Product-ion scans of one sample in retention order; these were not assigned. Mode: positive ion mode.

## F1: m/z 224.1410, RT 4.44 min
79.0545 112,
93.0700 351,
94.0728 48,
97.9688 95,
101.9510 193,
119.0476 87,
121.0657 380,
142.9766 44,
165.0549 1000,
166.0580 154

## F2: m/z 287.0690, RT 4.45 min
108.0898 149,
123.0439 161,
139.0387 1000,
165.0557 361,
180.1255 152,
206.9709 108,
229.0437 111,
231.0632 208,
249.0502 227,
270.0457 113

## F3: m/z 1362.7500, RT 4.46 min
168.0665 154,
204.0875 498,
222.0977 171,
336.1292 1000,
337.1323 149,
354.1396 449,
355.1436 67,
482.1872 272,
483.1896 65,
500.1972 82

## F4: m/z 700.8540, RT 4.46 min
85.0277 157,
129.0550 271,
147.0661 155,
332.0672 561,
409.1242 118,
416.1339 223,
481.6539 1000,
482.1541 611,
482.6618 147,
679.3568 113

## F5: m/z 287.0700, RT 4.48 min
123.0432 795,
139.0423 1000,
151.1090 380,
154.8641 199,
165.0629 210,
179.0653 423,
212.7693 202,
214.0522 202,
231.0673 283,
249.0494 382

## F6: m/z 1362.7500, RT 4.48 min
168.0663 150,
204.0867 458,
222.0974 184,
336.1297 1000,
337.1311 168,
354.1396 400,
355.1442 56,
482.1862 307,
483.1885 65,
500.1990 78

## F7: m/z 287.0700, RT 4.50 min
60.9032 163,
123.0445 271,
139.0393 1000,
165.0529 207,
172.1075 156,
205.0209 151,
221.1254 206,
234.7585 221,
249.0453 384,
269.2277 178

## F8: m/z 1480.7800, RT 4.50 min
168.0654 131,
204.0870 370,
222.0973 113,
336.1292 1000,
337.1328 143,
354.1405 348,
482.1862 280,
483.1897 66,
500.1991 74,
792.4792 48

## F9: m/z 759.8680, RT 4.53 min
115.0389 442,
179.0661 292,
281.0474 344,
417.0324 251,
540.6675 1000,
541.1771 402,
628.6918 270,
740.3001 476,
745.7629 419,
759.8580 457

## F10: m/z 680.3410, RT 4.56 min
154.0879 563,
163.0363 506,
205.1875 595,
287.0590 551,
313.0552 646,
459.2675 506,
461.1087 547,
461.1317 874,
497.1156 722,
640.6776 1000

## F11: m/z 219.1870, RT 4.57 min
119.0520 78,
133.1027 47,
136.9311 87,
161.1320 43,
163.0402 78,
178.1222 99,
203.1438 1000,
204.1494 173

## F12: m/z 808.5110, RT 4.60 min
138.0542 107,
168.0663 350,
186.0788 88,
204.0880 265,
222.0968 38,
336.1295 1000,
337.1326 134,
338.1366 29,
354.1387 148,
455.3499 35

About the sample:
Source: Camellia sinensis
Sample: material: green tea
Dataset: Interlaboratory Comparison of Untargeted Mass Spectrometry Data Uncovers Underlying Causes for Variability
